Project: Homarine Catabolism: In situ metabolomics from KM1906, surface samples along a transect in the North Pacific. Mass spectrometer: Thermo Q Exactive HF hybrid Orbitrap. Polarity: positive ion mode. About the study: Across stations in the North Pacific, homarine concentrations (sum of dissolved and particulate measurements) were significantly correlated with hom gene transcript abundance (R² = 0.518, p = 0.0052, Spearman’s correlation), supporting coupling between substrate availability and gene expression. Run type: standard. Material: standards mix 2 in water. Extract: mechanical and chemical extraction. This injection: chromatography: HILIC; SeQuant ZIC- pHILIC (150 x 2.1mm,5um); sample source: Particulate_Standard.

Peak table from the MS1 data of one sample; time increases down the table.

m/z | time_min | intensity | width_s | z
91.051 | 8.37 | 4.3e4 | 11 | -
212.074 | 8.39 | 7.1e4 | 11 | -
110.060 | 8.39 | 3.8e4 | 30 | -
97.992 | 8.39 | 3.0e4 | 7 | -
198.112 | 8.39 | 2.6e4 | 8 | -
384.358 | 8.39 | 2.3e4 | 5 | -
189.076 | 8.40 | 1.2e5 | 16 | -
156.991 | 8.40 | 5.6e4 | 15 | -
196.021 | 8.40 | 3.7e4 | 16 | -
170.118 | 8.40 | 3.6e4 | 4 | -
354.099 | 8.40 | 3.6e4 | 33 | -
296.170 | 8.40 | 2.5e4 | 5 | -
110.035 | 8.42 | 8.1e4 | 19 | -
252.144 | 8.42 | 5.1e4 | 19 | -
394.171 | 8.42 | 4.7e4 | 13 | -
122.097 | 8.42 | 4.5e4 | 33 | -
90.038 | 8.42 | 4.1e4 | 9 | -
288.290 | 8.42 | 3.8e4 | 30 | -
140.143 | 8.42 | 3.8e4 | 21 | -
313.089 | 8.43 | 1.5e5 | 16 | -
163.075 | 8.43 | 1.4e5 | 351 | -
308.134 | 8.43 | 1.2e5 | 18 | -
153.041 | 8.43 | 6.6e4 | 16 | -
382.877 | 8.43 | 3.3e4 | 5 | -
123.085 | 8.43 | 3.2e4 | 13 | -
93.022 | 8.45 | 1.4e5 | 150 | -
182.079 | 8.45 | 9.0e4 | 20 | -
234.134 | 8.45 | 7.4e4 | 18 | -
332.186 | 8.45 | 3.3e4 | 6 | -
303.106 | 8.46 | 9.3e4 | 13 | -
391.961 | 8.46 | 8.6e4 | 22 | -
60.058 | 8.46 | 7.1e4 | 26 | -
175.036 | 8.46 | 6.7e4 | 14 | -
213.110 | 8.46 | 6.5e4 | 15 | -
271.274 | 8.46 | 6.3e4 | 35 | -
170.092 | 8.46 | 4.9e4 | 14 | -
87.056 | 8.46 | 4.8e4 | 14 | -
105.034 | 8.46 | 4.4e4 | 25 | -
256.124 | 8.46 | 3.8e4 | 5 | -
478.865 | 8.46 | 3.5e4 | 6 | -
419.316 | 8.48 | 5.2e4 | 7 | -
112.087 | 8.48 | 3.9e4 | 5 | -
338.181 | 8.48 | 3.5e4 | 17 | -
88.022 | 8.48 | 3.4e4 | 17 | -
123.117 | 8.48 | 3.1e4 | 21 | -
82.053 | 8.48 | 2.7e4 | 16 | -
215.065 | 8.49 | 1.1e5 | 17 | -
212.165 | 8.49 | 5.6e4 | 45 | -
225.146 | 8.49 | 4.4e4 | 16 | -
384.403 | 8.49 | 3.6e4 | 13 | -
436.343 | 8.51 | 5.1e4 | 16 | -
195.122 | 8.51 | 4.5e4 | 23 | -
170.027 | 8.51 | 4.0e4 | 15 | -
127.075 | 8.51 | 3.8e4 | 8 | -
227.183 | 8.51 | 3.5e4 | 6 | -
110.072 | 8.52 | 5.0e4 | 24 | -
124.001 | 8.52 | 3.2e4 | 23 | -
160.204 | 8.54 | 5.8e4 | 10 | -
134.027 | 8.54 | 5.4e4 | 23 | -
61.011 | 8.55 | 6.6e4 | 14 | -
120.687 | 8.55 | 5.5e4 | 8 | -
62.019 | 8.55 | 5.1e4 | 20 | -
121.378 | 8.55 | 4.6e4 | 11 | -
356.881 | 8.55 | 3.1e4 | 10 | -
455.167 | 8.57 | 6.3e4 | 15 | -
145.986 | 8.57 | 6.1e4 | 39 | -
156.991 | 8.57 | 5.0e4 | 16 | -
106.009 | 8.57 | 4.0e4 | 15 | -
103.022 | 8.58 | 7.2e4 | 13 | -
103.087 | 8.58 | 6.1e4 | 15 | -
80.948 | 8.58 | 5.9e4 | 19 | -
217.107 | 8.58 | 4.9e4 | 18 | -
88.051 | 8.58 | 4.6e4 | 20 | -
124.031 | 8.59 | 9.8e4 | 17 | -
261.121 | 8.59 | 7.0e4 | 44 | -
465.170 | 8.61 | 1.4e5 | 22 | -
312.041 | 8.61 | 6.7e4 | 38 | -
219.153 | 8.61 | 5.3e4 | 18 | -
103.956 | 8.61 | 4.1e4 | 73 | -
60.058 | 8.63 | 9.2e4 | 8 | -
178.986 | 8.63 | 5.7e4 | 39 | -
96.056 | 8.63 | 5.5e4 | 15 | -
399.109 | 8.63 | 5.0e4 | 16 | -
66.035 | 8.63 | 3.2e4 | 8 | -
177.055 | 8.64 | 1.3e5 | 130 | -
227.291 | 8.64 | 7.4e4 | 22 | -
97.040 | 8.64 | 6.9e4 | 17 | -
236.073 | 8.64 | 6.8e4 | 23 | -
234.185 | 8.64 | 5.3e4 | 18 | -
111.067 | 8.64 | 4.1e4 | 8 | -
340.348 | 8.64 | 3.7e4 | 34 | -
144.138 | 8.64 | 3.5e4 | 8 | -
396.916 | 8.65 | 1.1e5 | 24 | -
212.074 | 8.65 | 1.0e5 | 29 | -
64.017 | 8.65 | 7.5e4 | 19 | -
474.894 | 8.65 | 7.0e4 | 23 | -
163.105 | 8.65 | 6.4e4 | 11 | -
419.316 | 8.65 | 5.9e4 | 13 | -
233.915 | 8.65 | 5.4e4 | 21 | -
228.105 | 8.65 | 5.0e4 | 14 | -
89.060 | 8.65 | 3.1e4 | 20 | -
159.572 | 8.67 | 1.1e5 | 16 | -
160.624 | 8.67 | 1.0e5 | 7 | -
382.877 | 8.67 | 6.3e4 | 8 | -
85.051 | 8.67 | 5.1e4 | 14 | -
170.027 | 8.67 | 5.1e4 | 4 | -
294.952 | 8.67 | 4.8e4 | 27 | -
218.936 | 8.67 | 4.7e4 | 25 | -
98.985 | 8.67 | 4.3e4 | 40 | -
400.888 | 8.68 | 1.3e5 | 22 | -
455.167 | 8.68 | 5.6e4 | 11 | -
111.056 | 8.68 | 5.0e4 | 23 | -
233.112 | 8.68 | 4.4e4 | 5 | -
143.154 | 8.68 | 4.1e4 | 36 | -
340.268 | 8.68 | 4.0e4 | 35 | -
203.139 | 8.68 | 3.2e4 | 28 | -
260.053 | 8.70 | 8.5e4 | 32 | -
278.903 | 8.70 | 7.4e4 | 15 | -
324.077 | 8.70 | 6.7e4 | 10 | -
125.090 | 8.70 | 5.0e4 | 38 | -
178.123 | 8.70 | 4.4e4 | 24 | -
213.094 | 8.70 | 3.4e4 | 20 | -
431.385 | 8.73 | 4.1e4 | 21 | -
128.107 | 8.73 | 3.6e4 | 15 | -
108.081 | 8.73 | 3.6e4 | 12 | -
202.144 | 8.73 | 3.4e4 | 14 | -
89.080 | 8.73 | 3.1e4 | 31 | -
89.108 | 8.74 | 1.2e5 | 87 | -
217.089 | 8.74 | 6.4e4 | 7 | -
112.087 | 8.74 | 4.9e4 | 29 | -
91.051 | 8.74 | 4.6e4 | 16 | -
226.053 | 8.74 | 4.3e4 | 57 | -
449.195 | 8.74 | 3.4e4 | 9 | -
130.123 | 8.74 | 3.2e4 | 34 | -
288.290 | 8.74 | 3.1e4 | 5 | -
125.082 | 8.74 | 2.6e4 | 8 | -
166.050 | 8.76 | 4.3e4 | 15 | -
144.138 | 8.76 | 3.9e4 | 4 | -
680.481 | 8.76 | 3.5e4 | 28 | -
276.082 | 8.78 | 6.0e4 | 15 | -
229.199 | 8.78 | 4.0e4 | 28 | -
218.936 | 8.78 | 3.4e4 | 8 | -
97.065 | 8.78 | 3.3e4 | 31 | -
182.082 | 8.78 | 3.0e4 | 13 | -
198.149 | 8.78 | 2.7e4 | 15 | -
208.170 | 8.79 | 3.8e4 | 28 | -
122.097 | 8.79 | 3.7e4 | 35 | -
126.092 | 8.79 | 3.6e4 | 19 | -
142.086 | 8.79 | 3.5e4 | 23 | -
86.097 | 8.79 | 3.4e4 | 22 | -
134.027 | 8.79 | 3.3e4 | 17 | -
124.076 | 8.79 | 3.3e4 | 15 | -
389.146 | 8.79 | 3.2e4 | 11 | -
151.097 | 8.79 | 3.1e4 | 32 | -
154.086 | 8.79 | 2.5e4 | 15 | -
201.992 | 8.79 | 2.3e4 | 12 | -
243.084 | 8.79 | 2.1e4 | 13 | -
144.102 | 8.81 | 1.1e5 | 20 | -
189.114 | 8.81 | 4.3e4 | 31 | -
140.143 | 8.81 | 3.0e4 | 29 | -
89.035 | 8.81 | 2.9e4 | 11 | -
216.159 | 8.81 | 2.4e4 | 8 | -
136.076 | 8.82 | 3.9e4 | 20 | -
421.087 | 8.82 | 3.7e4 | 15 | -
164.136 | 8.82 | 2.9e4 | 19 | -
536.166 | 8.82 | 2.8e4 | 19 | -
141.139 | 8.82 | 2.5e4 | 5 | -
147.984 | 8.82 | 2.4e4 | 18 | -
158.118 | 8.82 | 2.3e4 | 10 | -
377.004 | 8.84 | 5.4e4 | 15 | -
141.983 | 8.84 | 2.8e4 | 10 | -
153.077 | 8.84 | 2.7e4 | 15 | -
246.083 | 8.84 | 2.6e4 | 7 | -
155.107 | 8.84 | 2.5e4 | 14 | -
143.107 | 8.84 | 2.3e4 | 13 | -
241.068 | 8.85 | 1.4e5 | 16 | -
399.105 | 8.85 | 7.6e4 | 21 | -
219.041 | 8.85 | 7.2e4 | 18 | -
110.072 | 8.85 | 4.5e4 | 37 | -
74.024 | 8.85 | 4.4e4 | 22 | -
157.032 | 8.85 | 4.2e4 | 18 | -
113.060 | 8.85 | 3.9e4 | 16 | -
241.023 | 8.85 | 3.5e4 | 18 | -
243.207 | 8.85 | 3.0e4 | 12 | -
115.076 | 8.85 | 3.0e4 | 15 | -
182.048 | 8.85 | 3.0e4 | 11 | -
316.188 | 8.85 | 2.9e4 | 9 | -
171.102 | 8.85 | 2.8e4 | 8 | -
266.100 | 8.85 | 2.8e4 | 5 | -
186.113 | 8.85 | 2.5e4 | 10 | -
260.150 | 8.85 | 2.2e4 | 21 | -
206.140 | 8.85 | 2.2e4 | 15 | -
310.095 | 8.87 | 6.9e4 | 11 | -
236.113 | 8.87 | 6.7e4 | 25 | -
196.097 | 8.87 | 5.6e4 | 15 | -
141.066 | 8.87 | 5.2e4 | 21 | -
264.144 | 8.87 | 4.2e4 | 15 | -
289.248 | 8.87 | 3.8e4 | 18 | -
233.115 | 8.87 | 3.7e4 | 13 | -
215.971 | 8.87 | 2.7e4 | 9 | -
564.150 | 8.87 | 2.5e4 | 7 | -
150.078 | 8.87 | 2.3e4 | 7 | -
193.134 | 8.87 | 2.2e4 | 7 | -
106.066 | 8.87 | 2.2e4 | 6 | -
214.107 | 8.88 | 1.4e5 | 9 | -
333.040 | 8.88 | 1.3e5 | 15 | -
60.058 | 8.88 | 6.2e4 | 10 | -
221.978 | 8.88 | 5.5e4 | 20 | -
107.086 | 8.88 | 3.1e4 | 15 | -
431.107 | 8.88 | 2.6e4 | 10 | -
111.067 | 8.88 | 2.4e4 | 5 | -
114.055 | 8.90 | 1.2e5 | 15 | -
355.022 | 8.90 | 7.5e4 | 14 | -
544.128 | 8.90 | 5.7e4 | 14 | -
643.091 | 8.90 | 4.2e4 | 9 | -
227.183 | 8.90 | 4.0e4 | 33 | -
532.029 | 8.90 | 3.3e4 | 6 | -
322.150 | 8.90 | 2.1e4 | 6 | -
234.123 | 8.91 | 1.1e5 | 15 | -
488.065 | 8.91 | 9.8e4 | 14 | -
173.059 | 8.91 | 8.5e4 | 19 | -
174.076 | 8.91 | 5.5e4 | 18 | -
510.047 | 8.91 | 4.6e4 | 11 | -
197.059 | 8.91 | 4.1e4 | 20 | -
127.087 | 8.91 | 3.4e4 | 13 | -
179.049 | 8.91 | 3.1e4 | 14 | -
193.989 | 8.91 | 3.1e4 | 15 | -
181.122 | 8.91 | 2.9e4 | 12 | -
268.104 | 8.91 | 2.9e4 | 24 | -
466.083 | 8.91 | 2.9e4 | 6 | -
313.054 | 8.91 | 2.6e4 | 8 | -
259.096 | 8.91 | 2.5e4 | 13 | -
166.123 | 8.91 | 2.5e4 | 15 | -
77.043 | 8.93 | 9.5e4 | 23 | -
536.973 | 8.93 | 2.5e4 | 17 | -
327.078 | 8.93 | 2.5e4 | 15 | -
183.102 | 8.93 | 2.5e4 | 14 | -
117.103 | 8.93 | 2.1e4 | 25 | -
185.173 | 8.94 | 2.6e4 | 12 | -
355.369 | 8.96 | 2.8e4 | 15 | -
141.139 | 8.96 | 2.8e4 | 18 | -
239.128 | 8.96 | 2.3e4 | 21 | -
82.053 | 8.96 | 2.2e4 | 16 | -
141.091 | 8.96 | 2.1e4 | 15 | -
145.097 | 8.97 | 2.7e4 | 24 | -
255.084 | 8.99 | 3.4e4 | 15 | -
147.081 | 8.99 | 3.0e4 | 28 | -
237.074 | 9.00 | 3.2e4 | 10 | -
209.013 | 9.00 | 2.2e4 | 15 | -
180.010 | 9.02 | 5.1e4 | 25 | -
310.311 | 9.02 | 2.3e4 | 7 | -
461.106 | 9.03 | 5.7e4 | 11 | -
308.086 | 9.03 | 4.7e4 | 15 | -
323.058 | 9.03 | 4.4e4 | 16 | -
483.088 | 9.03 | 3.5e4 | 12 | -
123.041 | 9.03 | 3.2e4 | 12 | -
215.164 | 9.03 | 2.6e4 | 6 | -
155.118 | 9.03 | 2.5e4 | 7 | -
273.095 | 9.05 | 6.0e4 | 10 | -
384.403 | 9.05 | 3.1e4 | 5 | -
288.290 | 9.05 | 2.8e4 | 16 | -
218.936 | 9.05 | 2.8e4 | 7 | -
150.077 | 9.05 | 2.8e4 | 5 | -
84.056 | 9.05 | 2.1e4 | 11 | -
89.035 | 9.06 | 2.5e4 | 9 | -
170.154 | 9.06 | 2.2e4 | 5 | -
527.171 | 9.08 | 1.1e5 | 18 | 1
324.053 | 9.08 | 3.1e4 | 11 | -
612.137 | 9.08 | 3.1e4 | 14 | -
199.054 | 9.08 | 2.5e4 | 15 | -
195.122 | 9.09 | 3.7e4 | 39 | -
227.201 | 9.09 | 3.3e4 | 16 | -
106.075 | 9.09 | 2.7e4 | 21 | -
172.153 | 9.09 | 2.6e4 | 19 | -
123.081 | 9.09 | 2.3e4 | 8 | -
189.123 | 9.11 | 1.2e5 | 20 | -
90.056 | 9.11 | 5.0e4 | 29 | -
311.074 | 9.11 | 4.2e4 | 25 | -
740.204 | 9.11 | 3.9e4 | 6 | -
230.175 | 9.11 | 2.7e4 | 5 | -
117.066 | 9.11 | 2.3e4 | 15 | -
127.087 | 9.11 | 2.2e4 | 11 | -
106.053 | 9.12 | 3.1e4 | 11 | -
357.188 | 9.12 | 2.9e4 | 10 | -
121.966 | 9.12 | 2.5e4 | 23 | -
329.157 | 9.14 | 1.2e5 | 14 | -
354.051 | 9.14 | 1.1e5 | 45 | -
296.171 | 9.14 | 7.6e4 | 13 | -
495.187 | 9.14 | 5.4e4 | 12 | -
166.053 | 9.14 | 5.4e4 | 12 | -
126.066 | 9.14 | 4.8e4 | 37 | -
384.359 | 9.14 | 3.2e4 | 31 | -
372.199 | 9.14 | 2.5e4 | 10 | -
242.223 | 9.14 | 2.2e4 | 6 | -
306.118 | 9.15 | 1.4e5 | 17 | -
535.089 | 9.15 | 1.2e5 | 21 | -
334.150 | 9.15 | 1.2e5 | 15 | -
328.063 | 9.15 | 1.1e5 | 17 | -
388.073 | 9.15 | 6.8e4 | 15 | -
387.162 | 9.15 | 6.2e4 | 16 | -
517.169 | 9.15 | 4.2e4 | 11 | -
270.148 | 9.15 | 4.1e4 | 25 | -
239.089 | 9.15 | 3.8e4 | 12 | -
110.060 | 9.15 | 3.5e4 | 30 | -
171.102 | 9.15 | 3.0e4 | 9 | -
229.072 | 9.15 | 3.0e4 | 15 | -
194.997 | 9.15 | 2.5e4 | 25 | -
342.152 | 9.17 | 1.4e5 | 17 | -
153.041 | 9.17 | 1.0e5 | 15 | -
436.342 | 9.17 | 3.9e4 | 34 | -
100.040 | 9.17 | 3.5e4 | 15 | -
87.064 | 9.17 | 3.4e4 | 33 | -
158.081 | 9.17 | 3.1e4 | 24 | -
355.368 | 9.17 | 3.1e4 | 5 | -
354.099 | 9.17 | 2.9e4 | 13 | -
459.118 | 9.18 | 1.2e5 | 21 | -
217.107 | 9.18 | 4.4e4 | 36 | -
315.158 | 9.18 | 4.2e4 | 14 | -
105.070 | 9.18 | 2.3e4 | 21 | -
123.117 | 9.20 | 4.0e4 | 30 | -
101.060 | 9.21 | 7.7e4 | 13 | -
61.049 | 9.21 | 3.8e4 | 23 | -
154.061 | 9.21 | 3.7e4 | 17 | -
235.913 | 9.21 | 2.7e4 | 26 | -
557.071 | 9.23 | 1.0e5 | 22 | -
439.102 | 9.23 | 1.0e5 | 12 | -
348.071 | 9.23 | 8.6e4 | 14 | -
290.269 | 9.23 | 5.9e4 | 37 | -
362.076 | 9.23 | 4.2e4 | 14 | -
101.108 | 9.23 | 4.2e4 | 20 | -
250.165 | 9.23 | 3.4e4 | 8 | -
111.081 | 9.23 | 2.8e4 | 11 | -
257.153 | 9.24 | 8.4e4 | 14 | -
110.035 | 9.24 | 8.3e4 | 20 | -
244.118 | 9.24 | 7.4e4 | 21 | -
325.161 | 9.24 | 7.0e4 | 50 | -
218.150 | 9.24 | 5.2e4 | 4 | -
172.097 | 9.24 | 3.9e4 | 37 | -
88.051 | 9.24 | 3.0e4 | 6 | -
136.062 | 9.26 | 1.3e5 | 25 | -
156.077 | 9.26 | 5.0e4 | 34 | -
124.001 | 9.26 | 3.3e4 | 10 | -
789.172 | 9.27 | 5.5e4 | 10 | -
96.081 | 9.29 | 1.5e5 | 41 | -
92.071 | 9.29 | 8.6e4 | 16 | -
122.081 | 9.30 | 9.2e4 | 8 | -
103.039 | 9.30 | 8.2e4 | 11 | -
221.102 | 9.30 | 7.6e4 | 9 | -
162.112 | 9.30 | 6.1e4 | 6 | -
77.039 | 9.30 | 4.6e4 | 16 | -
117.055 | 9.32 | 1.6e5 | 14 | -
830.128 | 9.32 | 1.3e5 | 11 | -
213.094 | 9.32 | 4.9e4 | 6 | -
259.058 | 9.33 | 8.4e4 | 9 | -
263.234 | 9.33 | 8.1e4 | 7 | -
217.089 | 9.33 | 6.4e4 | 5 | -
265.136 | 9.35 | 1.2e5 | 15 | -
132.077 | 9.35 | 7.8e4 | 50 | -
480.098 | 9.35 | 7.7e4 | 23 | -
292.014 | 9.35 | 7.7e4 | 13 | -
382.130 | 9.35 | 6.3e4 | 11 | -
234.134 | 9.36 | 1.2e5 | 11 | -
70.066 | 9.39 | 1.5e5 | 51 | -
223.096 | 9.39 | 1.2e5 | 6 | -
501.076 | 9.39 | 8.0e4 | 20 | -
115.123 | 9.41 | 1.5e5 | 46 | -
95.050 | 9.42 | 1.1e5 | 58 | -
91.030 | 9.44 | 1.3e5 | 29 | -
97.017 | 9.44 | 9.1e4 | 22 | -
465.170 | 9.47 | 1.2e5 | 7 | -
89.071 | 9.47 | 7.7e4 | 12 | -
62.982 | 9.48 | 1.4e5 | 21 | -
396.916 | 9.48 | 1.1e5 | 19 | -
74.061 | 9.48 | 8.9e4 | 55 | -
261.121 | 9.51 | 1.1e5 | 15 | -
124.002 | 9.53 | 1.0e5 | 5 | -
163.075 | 9.54 | 1.2e5 | 102 | -
119.090 | 9.56 | 9.5e4 | 44 | -
60.058 | 9.57 | 1.0e5 | 49 | -
212.074 | 9.57 | 8.3e4 | 9 | -
97.017 | 9.60 | 1.1e5 | 20 | -
156.138 | 9.62 | 1.3e5 | 55 | -
80.050 | 9.62 | 1.2e5 | 111 | -
391.960 | 9.62 | 7.0e4 | 5 | -
126.055 | 9.63 | 1.3e5 | 22 | -
141.113 | 9.65 | 1.0e5 | 18 | -
311.074 | 9.66 | 1.3e5 | 11 | -
159.077 | 9.66 | 7.1e4 | 9 | -
219.048 | 9.66 | 6.1e4 | 4 | -
251.991 | 9.68 | 9.4e4 | 21 | -
440.193 | 9.68 | 7.0e4 | 6 | -
448.143 | 9.70 | 1.2e5 | 7 | -
73.077 | 9.70 | 7.8e4 | 10 | -
205.090 | 9.71 | 1.3e5 | 11 | -
84.045 | 9.71 | 1.3e5 | 32 | -
339.264 | 9.71 | 1.2e5 | 95 | -
271.017 | 9.71 | 7.5e4 | 9 | -
116.071 | 9.71 | 7.4e4 | 45 | -
130.086 | 9.71 | 6.3e4 | 22 | -
223.977 | 9.73 | 8.6e4 | 209 | -
